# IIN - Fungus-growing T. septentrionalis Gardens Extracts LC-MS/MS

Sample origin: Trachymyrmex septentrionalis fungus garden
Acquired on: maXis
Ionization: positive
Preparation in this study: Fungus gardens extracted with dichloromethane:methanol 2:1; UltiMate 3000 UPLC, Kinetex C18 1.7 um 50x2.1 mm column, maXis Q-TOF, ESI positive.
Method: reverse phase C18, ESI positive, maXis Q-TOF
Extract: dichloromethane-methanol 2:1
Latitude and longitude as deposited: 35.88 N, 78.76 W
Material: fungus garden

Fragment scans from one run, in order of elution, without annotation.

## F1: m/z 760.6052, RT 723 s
mass       INTENSITY
---------------------
191.0105   0.09
244.1600   0.07
382.3001   0.06
531.2841   0.05
562.9439   0.05
565.5095   0.06
692.6112   1.00
692.7233   0.05
693.6235   0.30
694.6106   0.12
717.0016   0.05
757.4998   0.07
757.6140   0.11
758.5803   0.07

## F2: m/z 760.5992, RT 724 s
mass       INTENSITY
---------------------
193.1752   0.07
195.0037   0.31
425.3003   0.07
457.2266   0.06
485.1833   0.09
507.2293   0.06
588.5032   0.05
621.4774   0.07
692.6088   1.00
693.6263   0.41
719.4565   0.06
757.6032   0.07
758.4872   0.06
758.5911   0.06

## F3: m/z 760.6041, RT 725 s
mass       INTENSITY
---------------------
163.1486   0.10
164.0102   0.10
195.0060   0.38
195.0408   0.08
236.0213   0.12
486.8577   0.09
531.4373   0.09
596.3986   0.08
599.4890   0.12
692.6089   1.00
693.6112   0.36
695.6706   0.09
720.4666   0.13
745.5240   0.09

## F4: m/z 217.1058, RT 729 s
mass       INTENSITY
---------------------
133.0836   0.09
136.1036   0.05
153.9310   0.05
157.0265   0.05
160.1136   0.04
175.1148   0.08
217.1063   1.00

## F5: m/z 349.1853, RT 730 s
mass       INTENSITY
---------------------
267.1464   0.04
279.0960   0.03
347.1356   0.04
349.1865   1.00

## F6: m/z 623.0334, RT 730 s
mass       INTENSITY
---------------------
395.9561   0.10
415.9820   0.10
455.9876   0.23
475.9941   0.12
477.9672   0.10
478.0044   0.20
479.0011   0.11
539.9286   0.09
540.0066   0.83
541.0020   0.10
558.0165   0.27
559.0159   0.10
621.4216   0.10
623.0342   1.00

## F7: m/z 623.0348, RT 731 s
mass       INTENSITY
---------------------
209.9807   0.07
289.9558   0.14
291.9398   0.10
373.9705   0.08
393.9655   0.14
455.9818   0.10
457.0039   0.07
475.9886   0.12
477.9920   0.18
478.9884   0.08
540.0023   0.71
558.0199   0.10
621.4064   0.09
623.0381   1.00

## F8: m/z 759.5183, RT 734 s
mass       INTENSITY
---------------------
120.9668   0.25
164.0096   0.18
176.9895   0.10
184.0759   0.32
195.0039   1.00
439.2401   0.13
565.5237   0.23
566.5140   0.18
575.5027   0.20
599.5035   0.31
600.4932   0.28
621.4872   0.52
719.4681   0.16
759.5090   0.16

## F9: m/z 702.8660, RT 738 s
mass       INTENSITY
---------------------
122.1119   0.12
158.9650   0.50
184.0735   0.10
226.9509   1.00
245.2490   0.10
263.2299   0.10
306.2752   0.09
324.1955   0.10
415.8513   0.11
490.8281   0.11
524.9212   0.09
561.4780   0.50
562.4879   0.29
563.4968   0.10

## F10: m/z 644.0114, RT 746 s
mass       INTENSITY
---------------------
141.9670   0.15
184.8881   0.20
203.0130   0.18
232.8953   0.24
235.8944   0.21
248.8680   0.20
311.1460   0.18
318.8057   0.18
370.7867   0.14
445.7528   0.15
457.7614   0.14
509.2829   0.17
554.3915   0.16
644.0152   1.00

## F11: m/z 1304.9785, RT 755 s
mass       INTENSITY
---------------------
214.9192   0.07
230.8870   0.08
246.8642   0.11
305.9184   0.07
622.0280   0.07
683.9367   0.15
685.9795   0.11
701.9592   1.00
702.9653   0.22
703.9543   0.57
711.9606   0.40
713.9397   0.18
1015.6868  0.08
1304.9653  0.53

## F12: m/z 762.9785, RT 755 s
mass       INTENSITY
---------------------
393.9726   0.10
455.9955   0.11
520.0002   0.10
540.0000   0.34
602.0246   0.41
622.0356   0.19
677.9684   1.00
693.9678   0.15
695.9839   0.29
720.9548   0.12
721.9544   0.90
722.9551   0.12
739.9628   0.24
740.9797   0.13

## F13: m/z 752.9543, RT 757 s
mass       INTENSITY
---------------------
140.9720   0.18
302.8294   0.22
312.9493   0.20
457.9771   0.18
480.8052   0.17
540.0138   0.59
609.9255   0.19
680.4496   0.17
691.9236   0.20
697.5780   0.22
711.9242   1.00
713.9116   0.41
729.8546   0.18
729.9189   0.46

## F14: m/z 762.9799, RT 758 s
mass       INTENSITY
---------------------
246.8667   0.09
248.9032   0.11
373.9584   0.12
540.0008   0.18
602.0227   0.27
675.9718   0.10
677.9056   0.10
677.9646   1.00
678.9585   0.25
693.9713   0.11
695.9669   0.34
721.9492   0.57
722.9570   0.12
739.9560   0.42

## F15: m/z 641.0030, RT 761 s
mass       INTENSITY
---------------------
248.8965   0.22
250.9433   0.31
476.7946   0.25
490.7525   0.19
500.0961   0.25
523.6901   0.21
533.6658   0.19
538.0246   0.19
540.0007   0.25
602.0281   1.00
622.0277   0.49
632.0081   0.21
633.2443   0.29
641.0004   0.23

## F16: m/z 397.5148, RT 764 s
mass       INTENSITY
---------------------
113.9651   0.23
115.9588   1.00
131.9770   0.17
133.9697   0.19
151.9812   0.12
252.9059   0.10
286.9680   0.10
318.9712   0.16
327.9889   0.10
330.9562   0.09
333.1841   0.10
336.9962   0.12
338.9875   0.24
393.9816   0.11

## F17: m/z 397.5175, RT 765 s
mass       INTENSITY
---------------------
113.9630   0.20
115.9597   1.00
133.9670   0.31
271.9323   0.14
277.9807   0.13
297.9645   0.13
298.9699   0.36
306.9773   0.12
307.9794   0.25
316.9863   0.13
326.9911   0.12
333.9455   0.13
337.9804   0.17
348.9899   0.21

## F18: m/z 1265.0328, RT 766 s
mass       INTENSITY
---------------------
298.8676   0.05
538.8936   0.06
619.4658   0.05
622.0336   0.13
623.0389   0.09
644.0125   1.00
644.9963   0.10
645.0287   0.08
653.7335   0.05
664.6508   0.05
705.9933   0.05
851.8946   0.08
858.8198   0.05
890.7078   0.06

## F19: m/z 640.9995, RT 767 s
mass       INTENSITY
---------------------
215.8776   0.29
290.9407   0.32
319.7954   0.19
319.8350   0.24
335.1621   0.23
408.7792   0.26
476.0426   0.26
509.3879   0.37
540.0013   0.32
556.9920   0.19
582.0281   0.24
602.0119   1.00
602.9797   0.24
641.0037   0.47

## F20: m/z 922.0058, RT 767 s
mass       INTENSITY
---------------------
311.9502   0.10
355.7608   0.13
473.4234   0.11
547.7045   0.11
594.2092   0.11
622.0207   0.26
623.0318   0.13
705.9832   0.11
711.8828   0.12
711.9191   0.25
721.9777   0.10
831.7545   0.12
879.8878   0.11
922.0106   1.00

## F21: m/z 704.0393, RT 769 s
mass       INTENSITY
---------------------
294.7784   0.12
354.1308   0.16
463.0475   0.11
518.0216   0.15
526.7838   0.12
538.5571   0.13
575.8077   0.13
595.7930   0.14
600.9504   0.12
602.0107   0.21
621.9883   0.13
622.0188   0.25
624.9564   0.11
644.0110   1.00

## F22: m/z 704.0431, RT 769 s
mass       INTENSITY
---------------------
247.9332   0.08
289.9338   0.07
318.8144   0.08
320.9560   0.09
448.7625   0.10
490.7065   0.08
497.7100   0.07
541.7056   0.07
553.6419   0.14
592.0624   0.07
602.0280   0.19
622.0552   0.09
644.0109   1.00
645.0074   0.11

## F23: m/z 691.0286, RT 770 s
mass       INTENSITY
---------------------
328.9799   0.19
519.9398   0.15
519.9907   0.29
540.0030   0.97
541.0045   0.14
541.0266   0.14
582.0113   0.19
602.0244   1.00
603.0216   0.16
638.9864   0.19
648.9866   0.18
650.4756   0.19
655.9373   0.16
675.9597   0.20

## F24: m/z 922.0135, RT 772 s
mass       INTENSITY
---------------------
246.8539   0.10
292.9470   0.13
301.1581   0.12
363.7920   0.11
408.7875   0.13
473.3613   0.11
518.2617   0.10
570.7273   0.11
622.0335   0.13
697.9857   0.12
706.9569   0.14
711.9005   0.10
729.9371   0.17
922.0173   1.00

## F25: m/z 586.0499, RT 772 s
mass       INTENSITY
---------------------
164.9160   0.12
167.9996   0.11
288.9951   0.11
371.9635   0.18
393.9876   0.12
413.9356   0.15
440.7808   0.15
499.8672   0.13
509.9354   0.11
541.1545   0.11
551.6920   0.15
558.0142   1.00
559.0208   0.22
586.0497   0.23

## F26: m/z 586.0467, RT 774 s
mass       INTENSITY
---------------------
132.9720   0.13
186.9659   0.12
286.8647   0.08
311.8381   0.09
352.9541   0.08
359.2429   0.16
363.7582   0.12
391.9703   0.12
395.3650   0.13
411.9657   0.11
499.1508   0.11
521.7471   0.09
557.8366   0.10
558.0137   1.00

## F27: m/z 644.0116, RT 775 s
mass       INTENSITY
---------------------
120.0045   0.16
184.9025   0.10
413.9789   0.09
459.7517   0.09
487.7994   0.13
538.0059   0.09
539.1055   0.15
582.0123   0.22
599.9653   0.13
602.0247   0.54
603.0157   0.09
631.0173   0.11
639.9562   0.19
644.0123   1.00

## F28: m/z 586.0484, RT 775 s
mass       INTENSITY
---------------------
189.0109   0.07
254.8978   0.11
288.9355   0.11
325.7640   0.14
352.0178   0.13
371.9786   0.16
393.9631   0.14
397.0152   0.05
478.1440   0.07
495.9914   0.10
503.0394   0.05
558.0143   1.00
559.0197   0.14
586.0503   0.35

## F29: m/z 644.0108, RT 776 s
mass       INTENSITY
---------------------
173.0629   0.12
255.8785   0.13
334.7481   0.08
382.9985   0.08
391.9072   0.10
448.4726   0.10
475.9429   0.10
518.0244   0.12
562.0115   0.15
568.6329   0.08
602.0315   0.48
603.0289   0.08
622.0126   0.20
644.0181   1.00

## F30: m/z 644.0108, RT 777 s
mass       INTENSITY
---------------------
274.9432   0.10
309.8478   0.11
309.9852   0.15
327.9189   0.11
353.0012   0.10
353.9596   0.10
373.9514   0.10
397.8122   0.09
539.8730   0.11
558.1980   0.09
582.0191   0.09
602.0219   0.46
622.0312   0.10
644.0126   1.00

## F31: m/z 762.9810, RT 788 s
mass       INTENSITY
---------------------
507.9117   0.13
540.0125   0.21
602.0273   0.45
622.0389   0.17
634.9379   0.13
677.9700   1.00
678.9567   0.22
695.9835   0.65
696.9932   0.25
721.9576   0.95
722.0024   0.28
722.9825   0.15
739.9714   0.36
740.9762   0.13

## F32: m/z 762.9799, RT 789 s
mass       INTENSITY
---------------------
393.9686   0.16
397.9826   0.20
540.0124   0.37
602.0231   0.39
622.0070   0.20
675.9451   0.19
677.9619   1.00
678.9389   0.20
695.9650   0.41
696.9863   0.25
697.9796   0.18
706.9792   0.15
721.9476   0.66
739.9543   0.23

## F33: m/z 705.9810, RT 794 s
mass       INTENSITY
---------------------
309.9532   0.11
390.8383   0.09
517.9882   0.10
569.7345   0.11
581.9922   0.10
600.1379   0.12
602.0239   0.45
619.9594   0.11
622.0307   0.38
640.9958   0.16
644.0161   1.00
645.0336   0.28
687.9858   0.14
705.9856   0.45

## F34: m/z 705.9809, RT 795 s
mass       INTENSITY
---------------------
471.6776   0.12
518.0082   0.13
602.0261   0.56
607.7596   0.15
619.9779   0.12
622.0258   0.25
642.0342   0.22
644.0093   1.00
645.0049   0.20
659.9636   0.12
687.0131   0.14
700.8914   0.12
703.9780   0.10
705.9898   0.93

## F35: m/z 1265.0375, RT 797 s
mass       INTENSITY
---------------------
403.8534   0.08
435.3045   0.06
552.9802   0.09
600.8292   0.11
605.0099   0.11
622.0347   0.06
644.0149   1.00
644.1580   0.06
645.0140   0.38
647.0070   0.09
929.8546   0.06
1018.7090  0.07
1020.4286  0.06
1054.5387  0.07

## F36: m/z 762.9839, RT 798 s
mass       INTENSITY
---------------------
140.0693   0.18
519.9434   0.17
540.0087   0.21
602.0193   0.35
622.0264   0.19
637.9391   0.22
676.9666   0.15
677.9720   1.00
678.9656   0.25
695.9199   0.21
695.9775   0.71
721.9525   0.31
722.9538   0.35
739.9723   0.50

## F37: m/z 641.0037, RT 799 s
mass       INTENSITY
---------------------
167.0071   0.24
353.0689   0.12
393.9632   0.14
465.7075   0.14
486.6796   0.14
518.0178   0.17
538.6052   0.16
540.0107   0.21
577.9619   0.12
602.0201   1.00
603.0437   0.16
603.0682   0.19
637.9642   0.29
641.0128   0.62

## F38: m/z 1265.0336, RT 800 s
mass       INTENSITY
---------------------
597.6235   0.07
622.0410   0.11
631.9980   0.09
636.0220   0.11
644.0134   1.00
644.9953   0.47
645.4412   0.07
645.9931   0.18
647.0300   0.11
772.6313   0.10
912.9972   0.11
1048.5443  0.07
1171.0435  0.07
1250.9606  0.12

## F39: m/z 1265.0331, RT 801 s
mass       INTENSITY
---------------------
204.0444   0.16
232.0267   0.12
586.6689   0.18
622.0229   0.12
622.0898   0.11
644.0141   1.00
645.0184   0.14
646.0024   0.11
646.0568   0.07
646.9556   0.05
755.6713   0.06
955.6065   0.06
965.4723   0.10

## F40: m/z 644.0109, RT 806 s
mass       INTENSITY
---------------------
204.9936   0.15
335.1646   0.10
351.9686   0.10
432.1840   0.08
455.9766   0.08
478.0366   0.09
497.9830   0.10
525.1697   0.09
538.0113   0.08
602.0357   0.23
603.0352   0.15
619.9869   0.08
639.9720   0.19
644.0075   1.00

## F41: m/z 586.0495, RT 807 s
mass       INTENSITY
---------------------
165.9393   0.19
206.9717   0.20
309.9648   0.12
329.9509   0.13
331.9464   0.11
335.2057   0.12
393.9702   0.23
413.9477   0.06
475.7308   0.08
475.9976   0.19
477.0118   0.11
488.6997   0.13
558.0107   1.00
559.0107   0.16

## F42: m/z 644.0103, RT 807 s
mass       INTENSITY
---------------------
157.9031   0.18
163.1097   0.14
220.9419   0.14
228.9277   0.09
270.0226   0.11
272.8772   0.08
393.9691   0.10
494.7696   0.10
504.3576   0.07
542.1949   0.06
561.9894   0.11
600.5053   0.10
602.0273   0.44
644.0085   1.00

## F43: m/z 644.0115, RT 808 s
mass       INTENSITY
---------------------
230.9105   0.13
238.8516   0.10
279.9836   0.18
291.9477   0.14
300.9752   0.10
447.7488   0.13
470.8037   0.12
476.9704   0.13
520.7624   0.11
597.1343   0.16
597.9860   0.11
602.0242   0.55
603.0336   0.31
644.0056   1.00

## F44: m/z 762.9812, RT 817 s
mass       INTENSITY
---------------------
331.9454   0.15
435.9793   0.14
540.0078   0.28
602.0291   0.30
622.0290   0.24
637.9348   0.14
675.9636   0.15
677.9615   1.00
679.9761   0.16
695.9767   0.40
719.9819   0.16
721.9615   0.88
722.9921   0.23
723.9528   0.14

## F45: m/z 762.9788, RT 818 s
mass       INTENSITY
---------------------
127.9889   0.16
373.9740   0.21
520.0023   0.18
540.0084   0.22
602.0226   0.37
603.0128   0.20
622.0238   0.32
644.0148   0.16
677.9594   0.99
695.9728   0.53
721.9479   1.00
722.9443   0.17
723.9680   0.26
740.9625   0.20

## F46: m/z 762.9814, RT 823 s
mass       INTENSITY
---------------------
125.9936   0.19
140.0708   0.15
252.8738   0.15
252.8974   0.18
507.9004   0.20
508.9199   0.17
540.0203   0.24
602.0274   0.18
677.9077   0.21
677.9597   1.00
678.9756   0.22
721.9600   0.37
722.9589   0.32
739.9702   0.40

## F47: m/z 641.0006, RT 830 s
mass       INTENSITY
---------------------
227.9809   0.10
280.9819   0.10
288.9199   0.09
290.9733   0.12
307.9435   0.07
367.0955   0.07
457.9219   0.09
582.0434   0.07
602.0159   1.00
603.0365   0.15
604.0304   0.10
622.0436   0.14
637.9742   0.07
641.0051   0.22

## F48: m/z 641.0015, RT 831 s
mass       INTENSITY
---------------------
290.9971   0.35
318.9996   0.27
345.8788   0.19
361.1070   0.24
372.9250   0.21
518.0257   0.27
541.8921   0.19
552.6780   0.19
558.0242   0.27
582.0115   0.19
602.0245   1.00
603.0262   0.31
604.0296   0.21
637.1754   0.19

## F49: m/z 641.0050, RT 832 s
mass       INTENSITY
---------------------
270.9940   0.45
350.8340   0.13
393.9240   0.18
516.7198   0.11
524.8250   0.19
538.0355   0.18
540.0044   0.27
562.0082   0.17
570.0582   0.13
581.9979   0.28
602.0145   1.00
603.0375   0.62
619.9750   0.14
620.0329   0.24

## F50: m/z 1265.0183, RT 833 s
mass       INTENSITY
---------------------
404.9882   0.09
580.7361   0.09
589.6017   0.13
603.6278   0.07
606.9775   0.08
623.0581   0.07
639.9454   0.06
643.5897   0.09
644.0137   1.00
644.2165   0.11
645.0117   0.50
1101.0607  0.09
1121.0508  0.08
1147.1423  0.07

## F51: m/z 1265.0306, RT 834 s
mass       INTENSITY
---------------------
448.7399   0.10
479.0490   0.07
498.7456   0.09
507.1180   0.07
532.7311   0.11
622.0165   0.06
639.6230   0.06
642.0432   0.06
644.0112   1.00
644.0954   0.09
645.0151   0.26
873.0271   0.08
1031.6112  0.09
1110.4319  0.06

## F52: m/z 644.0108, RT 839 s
mass       INTENSITY
---------------------
280.9894   0.11
289.9810   0.13
303.9871   0.10
306.8545   0.10
329.9900   0.09
373.9723   0.09
438.9250   0.09
477.0590   0.11
477.9854   0.09
541.9996   0.13
582.0278   0.11
602.0206   0.44
639.9557   0.14
644.0156   1.00

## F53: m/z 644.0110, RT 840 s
mass       INTENSITY
---------------------
125.9907   0.12
194.8593   0.12
324.8961   0.16
328.9470   0.13
332.0483   0.15
368.9133   0.13
413.9671   0.15
497.9830   0.16
517.9957   0.12
537.9993   0.14
582.0203   0.14
602.0190   0.39
602.1484   0.12
644.0071   1.00

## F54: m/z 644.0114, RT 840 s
mass       INTENSITY
---------------------
248.0657   0.11
248.9430   0.15
248.9946   0.11
356.0532   0.10
370.9724   0.14
415.9949   0.15
466.0465   0.13
542.9959   0.11
582.0072   0.13
596.9396   0.14
600.0132   0.14
602.0184   0.43
642.0184   0.10
644.0057   1.00
